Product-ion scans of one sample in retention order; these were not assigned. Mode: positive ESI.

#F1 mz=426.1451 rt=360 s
+++ [over 50%] | 99.0491, 307.2763, 329.1793, 135.1324, 107.0884, 145.0973, 332.2336, 325.1442, 312.2136, 380.4600, 407.2970, 308.2653, 358.1589, 361.2425, 423.3033, 255.1736
++ [15 to 50%] | 329.3020, 255.0592, 381.8936, 176.0638, 424.2005

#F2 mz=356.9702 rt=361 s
+++ [over 50%] | 297.2078, 355.1681, 312.3011, 316.1819, 200.8787, 241.1647, 263.2314, 287.2744, 309.3018, 257.8987, 310.2265, 218.2082, 229.9169, 281.2051, 314.1972, 300.1725, 193.1585, 297.9734, 298.2586, 321.3301, 313.9389, 188.8817, 339.3408, 214.9432, 293.0438, 313.1813, 313.8402, 337.3202

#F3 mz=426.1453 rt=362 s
+++ [over 50%] | 307.2617, 357.1446, 164.1622, 419.1897, 303.1793, 308.2656, 358.1471, 302.3655, 309.2595, 177.0101, 223.1983, 109.1117, 405.1185, 171.0640, 407.1519
++ [15 to 50%] | 222.1441, 137.1360, 384.1130, 423.2781, 406.0564, 323.1123, 387.1769, 247.0876, 405.1626, 360.9999, 423.9991, 372.6551, 292.7028

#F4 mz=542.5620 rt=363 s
+++ [over 50%] | 540.2728, 500.9931, 199.1136, 498.4707, 510.4897, 309.1895, 480.4791, 177.1081, 521.3379, 367.2504, 433.3022, 516.8854, 187.1515, 400.2466, 536.2560, 251.9695, 347.0898, 450.2711, 462.1812, 540.1433, 132.0936, 506.8766, 449.1866, 539.1771, 447.2738, 479.2261, 540.7910, 227.1310

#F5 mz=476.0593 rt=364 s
+++ [over 50%] | 473.8109, 406.2411, 427.0741, 221.1313, 298.8946, 473.1642, 387.1500, 395.2343, 410.1532, 220.9328, 441.2591, 392.1662, 406.9715, 361.2384, 407.1883, 218.8906, 369.1375, 177.1109, 326.2861, 457.1554, 457.0235, 242.9821, 388.1489, 396.9413, 428.1711, 460.6896, 473.2767, 352.1280

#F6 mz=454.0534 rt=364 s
+++ [over 50%] | 391.1422, 351.1580, 431.1594, 443.2931, 297.2454, 434.1853, 452.3007, 343.9274, 335.1889, 353.1900, 221.1369, 352.1390, 426.8397, 392.1465, 368.9803, 369.2135, 384.2342, 452.2118, 176.0293, 389.4006, 321.2123, 293.1902, 143.1049, 328.1616, 413.1694, 371.1701, 199.1703, 351.1244

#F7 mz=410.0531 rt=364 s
+++ [over 50%] | 369.1408, 355.1820, 341.2459, 390.6858, 98.9877, 407.2423, 340.2063, 399.7653, 325.1512, 329.1842, 365.2930, 382.4341, 364.1149
++ [15 to 50%] | 328.7098, 144.9558, 185.0043, 367.1439, 367.1973, 369.0644, 407.7627, 225.1500, 371.1661, 262.2053, 368.9879, 293.2141, 375.2529, 407.2043

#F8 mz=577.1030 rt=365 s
+++ [over 50%] | 257.1388, 538.3281, 283.8813, 275.1249, 317.1524, 574.3920, 447.2493, 249.1506, 124.0836, 207.1090, 405.0671, 361.1972, 486.7757, 547.3090, 146.0915, 502.0234, 513.2009, 559.3488, 295.1907, 355.2274, 438.9134, 465.1773, 573.7483
++ [15 to 50%] | 340.3572, 485.0868, 574.4397, 266.1354, 297.1771

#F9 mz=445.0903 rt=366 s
+++ [over 50%] | 365.3695, 443.1775, 263.1702, 323.2345, 125.1099, 386.9662, 443.3084, 226.9095, 266.9671, 376.0787, 326.1714, 425.1971
++ [15 to 50%] | 425.9402, 309.2005, 443.2433, 371.1321, 354.9911, 306.1984, 284.0088, 443.3159, 439.8394, 357.1278, 332.9487, 255.7144, 308.9836
+ [up to 15%] | 239.9641

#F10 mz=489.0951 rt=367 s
+++ [over 50%] | 199.1254, 337.1703, 227.1282, 486.9642, 245.1366, 338.8643, 471.3350, 487.2928, 288.9193, 299.2216, 239.1847, 304.8694, 424.1775, 187.1489, 217.1951, 234.8343, 365.1372, 486.3276, 412.1790, 445.1807, 109.1056, 133.0859, 302.9336, 357.1388
++ [15 to 50%] | 135.1208, 359.2291, 469.3109, 483.2604

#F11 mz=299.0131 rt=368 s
+++ [over 50%] | 257.2523, 258.2472, 264.2330, 229.0247, 279.1965, 202.7673, 140.1518, 224.1718, 233.1175, 271.1321, 297.2319, 210.0750
++ [15 to 50%] | 283.2646, 137.1082, 169.1695

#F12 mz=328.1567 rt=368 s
+++ [over 50%] | 310.3061
++ [15 to 50%] | 311.3166, 285.2813, 215.0070, 242.1144, 289.1514, 243.8951, 280.2930, 250.0088
+ [up to 15%] | 309.9041, 275.2700, 303.2871, 250.2669, 271.8666, 165.0867, 307.1357, 313.1924, 269.2545, 271.1485, 275.0620, 298.0593, 314.1294, 305.1337, 311.1104, 300.8142

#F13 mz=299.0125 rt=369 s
+++ [over 50%] | 137.1339, 216.9549, 244.9685, 273.7863
++ [15 to 50%] | 239.2402, 215.0888, 208.9459, 188.0103, 275.2536

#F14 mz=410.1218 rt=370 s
+++ [over 50%] | 297.1565, 128.9903, 309.2810, 137.1106, 380.2660, 323.2238, 383.1743, 110.0598, 361.9085, 371.1628, 223.1600, 304.9843, 390.1868, 362.2494, 394.3647, 159.1177, 255.1323, 295.1531, 296.2927, 293.9445, 387.1541, 310.1776
++ [15 to 50%] | 327.1893, 407.2368, 247.2757

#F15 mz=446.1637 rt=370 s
+++ [over 50%] | 283.2614, 208.1355
++ [15 to 50%] | 273.9441, 354.9799, 359.0219, 265.2531, 441.6651, 444.3668, 243.7398, 331.0848, 127.1504, 158.9646, 284.2570, 387.1736, 105.0716, 332.9450, 313.9250, 319.2291, 357.1391, 111.1166, 405.8325, 359.2558, 444.1193, 156.9512, 422.6526, 425.1930, 215.1734, 443.1435

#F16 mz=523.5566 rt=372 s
+++ [over 50%] | 470.9380, 132.9896, 506.2818, 243.1592, 433.2409, 165.1252, 520.3215, 124.0836, 492.8846, 503.2995, 505.2971
++ [15 to 50%] | 213.1640, 249.1475, 211.1379, 443.1595, 218.1701, 177.1111, 498.5031, 442.1295, 459.2731, 301.2010, 215.1793, 461.2925, 465.9159, 521.2455, 387.1189, 412.2885, 436.2325

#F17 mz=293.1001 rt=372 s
+++ [over 50%] | 160.1339
++ [15 to 50%] | 111.9257, 163.0451, 291.1982, 142.1264, 235.1762, 291.1530, 100.0757, 249.1821, 274.1356, 95.0482, 105.0370, 122.1450, 273.2206
+ [up to 15%] | 145.0135, 261.9285, 277.2183, 98.0969, 226.9545, 162.1417, 204.9894

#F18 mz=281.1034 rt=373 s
+++ [over 50%] | 245.2196, 114.0941, 205.1889, 264.9064, 220.9389, 143.9897, 208.9316, 228.1222, 279.1135, 135.1186, 279.2365

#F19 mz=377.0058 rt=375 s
+++ [over 50%] | 297.2398
++ [15 to 50%] | 369.1834, 175.0277, 293.0612, 296.1079, 251.1462, 343.2160, 239.0434, 298.2477, 370.6647, 301.1321, 357.2822, 374.2095, 205.1263
+ [up to 15%] | 206.8600

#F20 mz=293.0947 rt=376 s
+++ [over 50%] | 160.1357
++ [15 to 50%] | 273.2120, 231.2529, 205.1035, 247.2101, 181.1301, 280.9052
+ [up to 15%] | 153.0935, 161.1362, 195.0968, 249.9398, 249.1507, 140.1095, 278.9673, 277.2085, 114.0920, 275.8054

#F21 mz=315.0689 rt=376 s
+++ [over 50%] | 299.7007, 313.2094, 305.1652, 257.1070, 313.2697, 255.2405
++ [15 to 50%] | 278.7679
+ [up to 15%] | 85.9555, 283.2464

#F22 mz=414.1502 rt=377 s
+++ [over 50%] | 319.9871, 303.0934, 376.2912, 132.1082, 309.2812, 114.0917, 295.1464, 393.7329, 355.1338, 233.0023, 375.6893, 331.1575, 371.1668, 207.0862, 210.9790, 183.0286, 358.3475
++ [15 to 50%] | 354.7701, 269.0458, 412.3493, 280.1785, 280.3351, 350.3013

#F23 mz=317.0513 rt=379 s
+++ [over 50%] | 315.2287
++ [15 to 50%] | 91.0613, 315.0922, 232.9962, 270.0128, 294.1967
+ [up to 15%] | 250.9728, 256.0678, 273.2171, 222.1267, 239.0618, 315.1604, 281.2521, 297.1738, 245.0590

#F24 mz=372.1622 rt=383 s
+++ [over 50%] | 283.2600
++ [15 to 50%] | 372.1671, 237.0261, 129.1304, 370.3291, 355.2798, 291.1156, 80.9630, 132.1464, 189.1170, 254.8241, 284.2662, 285.2711, 317.3119, 281.2386, 360.6943, 370.1628, 333.1593, 266.8858, 352.7001, 186.1132, 277.0990, 219.2236
+ [up to 15%] | 369.4089, 181.0577, 360.1842, 369.3477, 363.2158

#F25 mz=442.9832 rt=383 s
+++ [over 50%] | 440.3612, 165.0842, 413.7403, 315.0648, 383.0496, 441.2804, 407.2368, 423.2829, 319.2255, 427.1938, 292.2303, 296.7621, 356.0417, 441.3766, 206.1478, 365.1451, 427.2637
++ [15 to 50%] | 441.2019, 229.1452, 249.1192, 233.1267, 371.1589, 355.2123, 260.7928
+ [up to 15%] | 409.0581

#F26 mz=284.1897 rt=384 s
+++ [over 50%] | 174.0338, 225.2129, 128.1171, 174.1100, 239.1663, 131.1030, 246.2253
++ [15 to 50%] | 278.9339, 203.8854, 249.1066

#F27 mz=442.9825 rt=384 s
+++ [over 50%] | 363.3089, 289.1834, 308.0537, 271.2338, 325.1729, 436.7521, 349.9883, 385.1557, 441.3640, 441.3180, 371.1742, 127.1144, 135.0075, 321.2696, 376.1520, 339.1100
++ [15 to 50%] | 229.2175, 365.1761, 371.6613, 440.3720, 207.0345, 154.0651, 236.9035, 281.0417, 355.7676
+ [up to 15%] | 441.2576, 340.9558, 213.8007

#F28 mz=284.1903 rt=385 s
+++ [over 50%] | 173.1555, 125.1032, 143.1098, 170.1493, 182.2002, 203.0820, 243.2305, 181.1782, 107.9716, 255.1133, 107.0040, 205.0891, 247.2413, 158.9596, 109.1057

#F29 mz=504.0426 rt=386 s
+++ [over 50%] | 283.2629, 500.9984, 281.8998, 135.0129, 494.0251
++ [15 to 50%] | 219.0881, 496.0264, 501.8317, 124.0836, 245.8602, 459.1579, 388.1532, 279.2332, 371.1551, 399.9965, 502.3534, 133.0883, 484.3288, 337.1450, 445.1600, 135.0816, 282.9633, 103.0902, 415.2615, 424.1555, 464.1692, 232.1221, 444.1780

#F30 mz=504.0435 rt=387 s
+++ [over 50%] | 102.0965, 201.0396, 177.1136, 257.2440, 279.1865, 424.0816, 501.4082, 469.2335, 123.0770, 283.2652, 439.1509, 196.0708, 375.1877, 435.2146, 462.1861, 501.2811, 344.7807, 484.2849, 502.2998, 253.0893, 446.9883, 261.9606, 439.1838, 467.2870, 501.3636, 461.1898, 138.9482, 259.1243

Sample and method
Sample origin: Homo sapiens
Acquired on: maXis
Run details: extract: ethanol-water (1:1); clinical group: healthy; method: electrospray ionization (positive), C18 reverse phase, maXis Impact; material: skin swab
Title: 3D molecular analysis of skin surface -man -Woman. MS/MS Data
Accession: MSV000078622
